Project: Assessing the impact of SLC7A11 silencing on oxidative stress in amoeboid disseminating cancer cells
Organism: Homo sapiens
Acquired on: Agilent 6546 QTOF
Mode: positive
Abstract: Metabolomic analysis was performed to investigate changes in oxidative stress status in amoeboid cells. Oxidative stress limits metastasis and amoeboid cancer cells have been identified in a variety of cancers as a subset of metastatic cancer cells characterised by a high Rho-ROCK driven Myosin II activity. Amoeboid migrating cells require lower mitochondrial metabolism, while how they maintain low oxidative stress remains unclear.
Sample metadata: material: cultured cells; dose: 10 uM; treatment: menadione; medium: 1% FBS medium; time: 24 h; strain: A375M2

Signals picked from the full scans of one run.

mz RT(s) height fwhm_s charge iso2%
572.857 116 2.7e4 59 - -
214.926 116 1.2e4 4 - -
375.917 116 5.2e3 62 - -
1132.677 118 1.3e4 58 1 -
940.747 119 2.4e4 73 - -
946.762 119 8.4e3 47 - -
1308.639 119 7.6e3 63 - -
1122.733 119 6.8e3 7 1 -
1314.652 120 9.8e3 51 - -
1298.688 120 6.8e3 43 - -
354.859 122 5.1e3 55 - -
1138.690 123 1.1e4 47 - -
1122.724 123 7.2e3 50 - -
582.814 124 7.6e3 60 - -
1330.617 128 6.0e3 53 - -
1308.653 128 5.9e3 11 - -
372.869 129 3.2e4 89 - -
406.852 129 2.4e4 60 - -
1330.628 129 7.2e3 11 - -
770.801 130 8.2e3 52 - -
396.895 132 3.0e4 62 - -
764.785 132 2.8e4 62 1 -
392.883 132 8.0e3 68 - -
956.715 133 1.4e4 62 - -
802.730 133 5.4e3 16 - -
121.050 134 2.9e4 72 - -
1160.668 135 5.5e3 39 - -
780.752 136 1.6e4 51 - -
394.872 136 7.8e3 72 - -
962.728 137 1.2e4 49 - -
1154.673 137 6.0e3 12 - -
1154.655 139 6.8e3 51 - -
808.753 139 6.1e3 14 - -
918.787 140 5.8e3 14 - -
113.022 141 5.1e3 55 - -
594.839 142 1.3e4 46 - -
118.927 142 7.8e3 61 - -
588.823 143 3.3e4 55 - -
200.928 143 6.8e3 44 - -
766.764 144 5.8e3 45 - -
200.899 144 5.4e3 28 - -
1160.673 145 5.2e3 22 - -
610.805 147 1.5e4 36 - -
418.877 147 1.1e4 42 - -
444.798 148 7.7e3 35 - -
786.767 149 1.3e4 41 - -
212.878 149 9.5e3 46 - -
978.694 149 7.7e3 42 1 32
924.781 149 6.4e3 7 - -
808.746 150 7.0e3 34 - -
117.930 150 6.1e3 29 - -
202.923 151 1.6e4 48 - -
802.731 151 9.8e3 28 - -
984.708 151 6.2e3 36 - -
196.915 152 1.6e4 46 - -
590.802 152 7.0e3 55 - -
218.888 152 5.4e3 24 - -
218.938 153 1.1e4 40 - -
410.816 153 1.0e4 34 - -
632.786 153 7.3e3 22 - -
616.819 153 5.5e3 28 - -
1000.672 153 5.2e3 31 - -
214.926 154 1.8e4 9 - -
604.789 155 2.0e4 43 - -
394.849 155 8.8e3 29 - -
278.905 155 5.8e3 40 - -
123.054 156 5.5e3 15 - -
766.766 156 5.2e3 14 - -
434.843 157 1.4e4 24 - -
136.930 157 9.3e3 39 - -
984.714 158 6.5e3 4 - -
116.940 159 3.1e4 51 - -
230.889 159 1.3e4 47 - -
626.770 159 7.8e3 25 - -
450.810 159 5.4e3 17 - -
440.859 159 5.3e3 24 - -
242.916 159 5.1e3 23 - -
516.807 159 5.1e3 7 - -
236.899 160 2.0e4 24 - -
218.909 161 5.5e3 42 - -
414.841 162 8.9e3 32 1 30
394.839 162 7.6e3 6 - -
413.849 162 6.7e3 9 - -
206.928 162 5.3e3 5 - -
356.892 163 2.2e4 10 1 17
748.801 163 9.6e3 6 1 36
197.923 163 9.4e3 5 - -
109.942 163 9.3e3 9 - -
118.947 163 7.5e3 8 - -
246.933 163 7.5e3 34 - -
258.916 163 6.7e3 14 - -
396.882 164 3.2e4 9 1 17
162.919 164 1.1e4 13 - -
338.881 164 1.0e4 10 - -
217.913 164 5.6e3 12 - -
484.853 164 5.1e3 10 - -
572.836 165 2.0e4 8 1 45
120.953 165 1.9e4 13 - -
594.806 165 1.4e4 11 1 73
770.768 165 7.1e3 11 1 63
189.934 166 2.5e4 10 - -
298.903 166 1.1e4 10 2 -
496.836 166 6.2e3 7 2 -
385.888 166 5.9e3 8 - -
297.905 167 1.7e4 10 2 -
397.372 167 8.2e3 10 1 -
190.932 167 8.1e3 11 - -
149.951 167 8.1e3 9 - -
112.050 167 5.7e3 22 - -
495.837 167 5.5e3 9 2 -
379.863 167 5.4e3 13 - -
136.061 167 5.4e3 19 - -
507.820 167 5.4e3 9 2 -
378.862 168 1.3e4 14 - -
210.425 168 1.2e4 10 - -
216.949 168 9.2e3 12 - -
244.944 168 9.0e3 13 - -
408.356 168 7.5e3 10 - -
150.941 168 7.5e3 12 - -
118.973 168 6.4e3 10 - -
208.935 168 5.7e3 13 - -
465.847 168 5.7e3 10 - -
310.891 168 5.3e3 6 - -
616.779 168 5.2e3 10 - -
532.820 168 5.1e3 12 - -
181.930 169 2.5e4 12 - -
182.926 169 2.5e4 12 - -
407.856 169 8.8e3 11 - -
300.874 169 7.8e3 8 - -
119.963 169 7.1e3 10 - -
289.898 169 7.1e3 12 - -
300.884 169 6.9e3 8 - -
124.961 169 6.8e3 11 - -
101.964 169 5.8e3 11 - -
131.471 169 5.7e3 9 - -
279.894 169 5.5e3 8 - -
200.919 170 2.6e4 10 2 -
101.953 170 1.7e4 10 - -
221.955 170 1.1e4 12 - -
115.956 170 1.1e4 9 - -
408.855 170 9.2e3 11 - -
299.885 170 7.8e3 10 - -
190.435 170 7.5e3 11 - -
222.906 170 6.8e3 11 - -
102.453 170 5.9e3 8 - -
122.950 170 5.6e3 10 - -
300.385 170 5.3e3 10 - -
100.963 171 3.1e4 11 - -
308.890 171 2.0e4 10 2 -
309.889 171 1.9e4 10 2 -
111.458 171 1.7e4 9 - -
464.846 171 1.1e4 11 - -
419.842 171 7.9e3 9 2 -
286.913 171 6.6e3 12 - -
300.878 171 6.4e3 6 - -
420.840 171 5.9e3 9 - -
259.898 171 5.8e3 8 2 -
238.919 171 5.7e3 9 - -
150.918 171 5.5e3 13 - -
466.843 171 5.5e3 11 1 -
209.924 172 3.2e4 9 - -
220.909 172 2.0e4 9 - -
130.948 172 1.9e4 11 - -
210.923 172 1.8e4 9 2 -
111.957 172 1.6e4 11 - -
144.946 172 1.5e4 7 - -
243.912 172 1.2e4 7 2 -
307.940 172 1.2e4 10 - -
201.918 172 1.1e4 10 2 -
102.950 172 9.7e3 11 - -
143.968 172 8.2e3 10 - -
244.910 172 8.2e3 7 - -
221.908 172 8.0e3 8 - -
161.926 172 8.0e3 9 - -
145.945 172 7.8e3 5 - -
142.922 172 6.6e3 6 - -
190.898 172 5.7e3 6 - -
102.960 172 5.6e3 11 - -
343.876 172 5.4e3 8 2 -
342.878 172 5.4e3 7 - -
335.889 172 5.3e3 7 - -
108.961 173 2.7e4 6 - -
183.962 173 2.0e4 6 - -
184.959 173 1.8e4 6 1 -
266.925 173 1.7e4 12 - -
138.972 173 1.2e4 7 - -
282.891 173 9.7e3 8 1 31
334.889 173 9.7e3 11 - -
145.446 173 7.3e3 8 - -
448.868 173 6.7e3 6 - -
109.962 173 6.7e3 5 - -
336.888 173 5.5e3 8 - -
277.898 173 5.5e3 4 - -
334.901 173 5.2e3 10 - -
220.921 174 1.5e4 14 - -
288.898 174 1.4e4 12 - -
202.911 174 6.4e3 14 - -
402.875 174 5.5e3 5 - -
310.889 175 1.7e4 6 1 -
288.909 175 1.1e4 11 - -
